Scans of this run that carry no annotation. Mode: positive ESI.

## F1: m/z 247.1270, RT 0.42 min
102.0600	272
108.8856	163
110.0203	320
114.0881	143
118.0877	999
119.0935	353
120.0894	320
120.9217	374
130.0472	605
132.0955	313
132.1138	279
144.9873	75
152.0495	197
153.0548	292
166.9474	313
173.9835	306
176.1242	211
182.9585	285
184.0976	584
184.9370	211
201.1848	245
210.9200	326
212.0864	320
215.0763	177
221.0479	231
229.1262	258
230.1079	320
231.1047	251
231.2287	245
232.0818	292
245.1254	279
245.1503	333
247.1289	965

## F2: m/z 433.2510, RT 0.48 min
92.1173	89
146.1639	115
149.0193	107
158.9984	66
183.8939	81
210.1000	92
224.1062	96
227.0864	89
228.1203	999
229.1212	258
230.1285	66
241.2677	57
245.0631	109
246.1547	81
319.1818	60
320.1781	89
331.0302	68
343.0282	75
352.1743	81
358.9781	124
390.6620	104
395.1869	77
411.2391	70

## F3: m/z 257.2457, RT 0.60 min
112.0292	276
125.1222	215
128.9511	251
137.0241	288
141.0957	251
146.1158	313
159.0611	294
159.9659	282
165.8973	257
183.0959	123
184.0909	331
195.0642	313
195.0975	196
197.1153	221
209.0742	245
212.1328	300
215.0209	196
219.2054	264
221.1544	86
221.8979	86
223.0467	282
227.1287	239
239.1483	674
255.1213	221
257.2440	999

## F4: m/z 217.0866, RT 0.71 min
98.9576	590
140.9540	696
147.0049	575
169.9904	696
174.9852	257
178.9936	424
194.9365	439
199.1014	863
215.0998	999

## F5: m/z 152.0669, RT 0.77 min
110.0118	676
111.0224	722
113.0742	661
116.9499	538
119.0155	999
120.0282	676
128.0238	953
130.0153	860
132.9798	538
133.0100	507
134.9399	738
135.1041	184
142.0285	753
143.0526	661
146.9950	784
150.0632	615

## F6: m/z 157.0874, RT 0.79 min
97.9011	272
110.0703	256
113.9690	246
114.9698	203
141.0909	214
141.9622	208
144.9992	331
149.0143	224
155.0332	337
155.0622	224
157.0838	999

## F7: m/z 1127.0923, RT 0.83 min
169.1895	131
205.0962	999
207.0934	400
299.2781	46
420.7862	223
582.2618	277
639.9250	192
697.3325	223
701.5643	177
716.4018	353
778.9975	307
807.4990	384
811.2245	254
836.8926	315
841.0084	131
872.8925	215
875.9056	392
922.0334	169
942.8962	269
961.7816	238
966.0574	277
1010.8738	284
1033.9990	254
1056.5576	307
1088.6182	261
1112.2993	69

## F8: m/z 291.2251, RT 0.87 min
97.0662	186
98.9893	133
123.0495	252
128.9828	141
142.1284	177
144.0710	172
144.0901	62
149.0202	248
150.0268	172
158.1188	159
160.1330	999
161.0654	243
161.1336	172
172.0882	203
176.9466	106
179.0043	128
203.9835	75
207.1049	137
233.1910	137
233.2305	195
234.0001	208
234.0244	97
244.0734	150
245.0538	230
247.0079	199
250.9868	146
261.0425	150
267.9820	159
273.1246	97
273.2167	203
289.0758	159
289.1423	159

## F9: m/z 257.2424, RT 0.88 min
107.9695	343
113.9563	219
197.0816	375
205.0334	177
211.0094	291
217.0508	437
219.0138	468
237.1981	448
239.1461	343
240.1558	583
240.9738	468
255.0893	166
255.1561	531
257.2457	999

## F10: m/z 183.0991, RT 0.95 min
82.8833	96
95.0512	154
110.0725	133
125.9874	75
127.9856	104
130.9998	87
137.0893	33
140.9657	77
141.9626	262
144.0184	48
152.9711	112
155.0734	98
159.9785	83
165.0627	108
165.0857	48
166.1871	83
181.0828	85
183.0999	999

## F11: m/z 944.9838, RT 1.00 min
288.8927	465
320.8083	291
333.2259	48
468.0568	378
611.0427	388
659.0756	116
699.0881	97
711.2326	339
756.6243	320
768.7213	68
772.3895	310
781.9935	436
782.5779	427
790.3022	310
841.8907	349
845.8335	233
850.1395	310
926.1159	281
934.7057	204
944.9741	999

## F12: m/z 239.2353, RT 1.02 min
86.0989	348
100.9950	375
105.0326	375
127.0393	214
133.0830	464
137.1311	375
151.1499	401
159.8852	428
165.1648	384
175.0612	348
176.8219	259
177.0045	508
181.0842	241
181.1940	410
190.9746	500
195.0917	410
199.1263	482
202.9952	294
203.0916	268
205.2043	392
219.0608	339
219.1580	366
220.9914	330
221.0358	366
221.0802	473
221.9599	330
221.9806	446
223.1267	223
223.1772	392
236.9405	277
237.0232	384
237.0717	375
237.1213	999

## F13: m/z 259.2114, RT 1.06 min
115.0828	666
132.1068	999
143.1097	590
153.0891	848
164.9168	500
167.1093	530
195.0640	242
198.1138	651
199.0842	757
202.0295	681
215.9701	757
223.0435	469
227.1719	863
242.0315	848
243.1691	409
257.2457	545

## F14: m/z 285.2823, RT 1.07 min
90.0055	381
92.9979	356
135.1227	449
152.0468	330
160.9086	220
161.0828	517
163.9650	381
171.9861	322
224.1059	305
228.9553	135
229.2144	347
247.2454	364
258.1434	449
265.2454	135
267.2718	339
283.0871	288
283.1407	152
283.1764	542
285.2820	999

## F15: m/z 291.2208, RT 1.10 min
110.0139	365
114.0582	179
136.9331	320
139.0230	261
143.1026	358
143.1216	268
144.9872	253
176.0976	425
179.0732	365
188.9586	253
207.8298	134
222.9573	276
232.9840	440
246.9293	410
273.2154	999
275.9038	149
289.1971	224
289.2513	403

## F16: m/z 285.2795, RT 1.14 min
111.0054	423
148.9971	519
160.1141	298
196.0768	384
202.1905	471
208.0477	211
224.1324	346
239.0680	96
247.2388	413
283.1470	692
283.2508	413
283.2743	423
285.2782	999

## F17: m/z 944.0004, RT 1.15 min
118.8817	139
155.9288	720
400.7600	232
404.1536	116
408.9006	465
415.9249	628
434.7094	139
514.9304	720
684.7852	674
690.4370	976
716.9380	929
743.7754	604
767.2090	720
770.8461	836
789.7809	116
800.7867	743
807.1011	859
817.0828	999
842.6230	465
901.7482	929
908.0283	883
927.0476	279

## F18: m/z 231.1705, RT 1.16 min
113.9626	355
115.9663	168
116.0762	560
117.9377	373
118.0847	458
128.9486	644
144.9560	420
146.9636	299
157.9884	486
158.9555	392
166.1053	430
183.1132	896
184.1150	355
185.1236	392
187.0593	383
187.1273	364
189.0187	430
189.9502	411
190.9636	934
193.0788	458
203.1058	401
204.0826	308
205.1217	430
207.9514	560
208.9819	486
211.1019	448
214.9827	345
216.0490	308
229.1135	999
229.1691	495
229.2655	159
231.1700	747

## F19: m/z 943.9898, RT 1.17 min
183.0956	380
348.9691	238
520.7142	245
541.0870	129
589.7911	217
619.7861	231
685.0359	177
718.0156	204
738.8668	211
746.9493	68
762.9161	184
796.6030	333
799.1271	204
814.2303	360
854.9042	279
923.6039	61
931.7750	61
943.9981	999

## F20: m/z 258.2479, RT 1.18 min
109.0994	891
173.0107	695
199.1937	912
200.0992	760
223.1118	674
239.1267	934
239.1483	695
256.2825	999
258.2457	369

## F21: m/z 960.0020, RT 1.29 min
311.1753	620
508.8120	706
555.8853	827
620.8221	568
629.9149	448
641.3296	86
692.9188	792
722.2135	345
764.9571	568
771.9581	999
782.9064	689
783.4290	500
805.6780	603
862.3689	672
865.1823	138
866.8632	551
876.4347	310
910.8203	465
958.0191	586

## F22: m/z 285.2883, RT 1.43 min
111.1147	711
124.9686	694
149.1286	559
168.1504	880
168.9824	254
173.1182	813
185.1481	626
188.9724	677
194.9752	847
208.1888	474
225.1096	813
253.1510	576
283.1208	999
283.1476	643

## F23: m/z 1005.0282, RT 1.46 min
213.1164	571
269.7144	122
545.8987	357
554.9428	357
657.0848	153
731.6738	184
808.4545	530
809.1619	285
812.8799	398
885.4905	163
907.8920	438
911.4575	316
914.8253	184
919.0438	285
921.9722	265
924.6875	204
935.7225	143
941.7775	265
942.1562	245
943.9886	999
944.9843	775
945.9597	275
946.0209	367
946.4188	204
946.8780	224
986.1649	387

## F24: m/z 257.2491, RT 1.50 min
110.9784	278
116.9736	494
164.9195	268
173.1496	299
177.1053	155
195.0112	474
198.0551	546
199.1686	371
215.0324	340
216.0346	319
217.9342	433
220.1374	371
255.1211	299
257.2475	999

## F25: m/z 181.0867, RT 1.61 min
86.0787	131
97.9772	154
98.0469	146
116.9650	169
122.0601	158
123.0405	128
125.0576	143
125.9918	188
141.9591	999
147.8094	79
159.9645	154
165.0933	184
179.0708	135
181.0827	263
181.0876	165

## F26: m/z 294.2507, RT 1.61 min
87.8753	757
125.0888	711
142.1235	651
145.0999	848
155.1026	545
160.1338	999
177.9724	378
182.0927	818
207.0475	651
208.9792	454
233.0904	530
242.8993	409
252.7205	424
258.1915	605
270.2180	802
274.0724	454
275.1904	621
277.2544	530
292.1051	545

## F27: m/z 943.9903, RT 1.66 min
321.9181	293
336.1370	161
358.9552	272
545.6617	217
595.7225	363
602.8941	105
695.6934	238
697.8630	286
698.7045	168
713.5278	210
773.7789	245
856.0342	307
937.9827	224
943.9921	999

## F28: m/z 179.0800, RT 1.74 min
109.8910	829
131.0478	923
131.1207	189
139.0091	584
153.0130	679
159.0862	999
163.9754	584
176.9731	452
179.0788	603

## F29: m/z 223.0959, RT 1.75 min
103.9302	177
109.0642	284
125.1021	238
128.9533	515
141.9575	346
149.0119	338
159.9699	492
168.1555	284
174.0700	361
175.9947	292
177.0471	307
177.8795	315
177.9804	123
180.0601	338
182.9773	261
183.0796	430
184.9667	323
195.1169	277
205.1960	300
207.0217	415
207.0589	361
207.0818	277
207.1363	246
212.8667	277
213.9249	261
220.9857	85
223.0940	999

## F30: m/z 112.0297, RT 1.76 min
93.0325	999
94.7682	971

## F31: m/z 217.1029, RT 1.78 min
128.9917	224
159.9911	201
165.0908	207
168.7988	195
170.9725	172
174.0228	270
181.0870	235
183.1056	293
186.0347	299
201.1113	655
202.0268	258
211.0442	310
215.0879	299
217.0990	999

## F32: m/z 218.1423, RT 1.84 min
100.9132	850
115.0616	914
116.0522	765
133.0028	787
144.0925	914
155.0036	914
173.9887	956
175.9394	659
179.0068	999
183.0797	956
183.1147	978
185.1184	978
187.0568	850
191.0354	808
192.9962	999
201.0973	319

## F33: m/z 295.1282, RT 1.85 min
96.0337	281
104.9777	363
120.0790	380
120.0981	363
121.1561	405
123.1201	371
131.1685	264
133.9755	388
149.0630	314
151.1257	421
152.8727	347
157.1218	388
160.1343	949
161.1310	339
161.1487	537
166.0897	627
167.0863	339
177.0922	256
191.8450	157
193.1621	363
221.9870	140
232.0951	305
257.2448	999
284.9691	41
293.2433	471

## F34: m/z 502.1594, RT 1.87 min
109.9149	86
165.9871	689
197.0231	603
208.9937	723
258.2492	741
275.8513	448
278.2529	103
303.1085	655
303.1708	224
323.2229	999
354.9922	723
370.9425	861
407.7997	344
411.8123	344
413.2716	482
447.9384	551
449.4265	810
465.2542	723
495.2260	844
498.4821	913

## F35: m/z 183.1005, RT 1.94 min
97.9722	245
110.0747	210
123.0820	345
125.0583	263
133.0259	280
137.0638	169
141.0888	234
141.9554	251
143.9445	181
159.9686	461
160.9871	350
163.1050	111
165.0578	298
165.0882	257
167.1122	286
173.1289	245
181.0471	240
181.0792	444
183.1033	999

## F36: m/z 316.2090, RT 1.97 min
102.0520	521
176.0926	425
194.9754	414
205.0480	308
213.0034	436
216.1284	999
223.1004	245
228.0953	447
228.1734	468
231.0715	351
239.9650	755
247.9989	53
249.1552	425
262.0371	500
263.0981	489
266.1509	468
270.1464	383
273.1049	436
293.0143	319
297.0034	372
301.1990	362
316.2085	521

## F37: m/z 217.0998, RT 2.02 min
117.0684	231
130.0698	231
144.0821	557
153.1237	279
164.0160	442
168.1426	224
183.1038	992
184.1097	231
188.0733	353
194.0093	387
197.0677	170
198.9384	217
199.1349	333
217.1018	999

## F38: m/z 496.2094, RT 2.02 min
135.9870	327
150.0779	294
170.0577	327
185.0885	999
197.0817	327
223.0912	336
227.1012	168
239.0838	302
252.1576	252
266.2902	67
281.1317	302
292.0847	369
295.1230	302
299.1058	386
299.1436	386
317.1226	361
329.1606	277
347.1375	168
348.1223	302
379.9308	260
391.0709	235
410.0450	327
439.5076	470
474.9930	42
492.9120	369
494.2119	193

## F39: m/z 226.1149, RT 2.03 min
123.0427	930
123.1178	861
126.9587	878
141.9646	396
149.9438	413
152.0592	654
157.9935	844
160.1698	293
180.0600	517
185.9750	517
191.0683	758
198.0019	637
208.0624	740
209.1403	517
224.1041	999
226.1126	603

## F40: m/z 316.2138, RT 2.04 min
110.1017	198
114.8632	231
118.9645	237
133.1016	220
139.0396	265
149.0582	220
151.1453	192
161.0830	226
176.0529	243
179.0308	333
188.9889	288
196.8583	215
197.0874	158
199.0761	277
199.1828	164
209.0858	282
209.8808	237
211.0414	254
216.1254	367
222.2242	102
226.0738	254
227.0924	265
228.0591	226
229.0339	203
232.0314	271
235.0270	181
260.0273	265
263.0850	254
279.1533	181
300.1843	265
300.2256	68
314.1387	203
316.2114	999

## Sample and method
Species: Homo sapiens
Acquired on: maXis
Sample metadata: extract: ethanol-water (1:1); clinical group: healthy; method: electrospray ionization (positive), C18 reverse phase, maXis Impact; material: skin swab
Dataset: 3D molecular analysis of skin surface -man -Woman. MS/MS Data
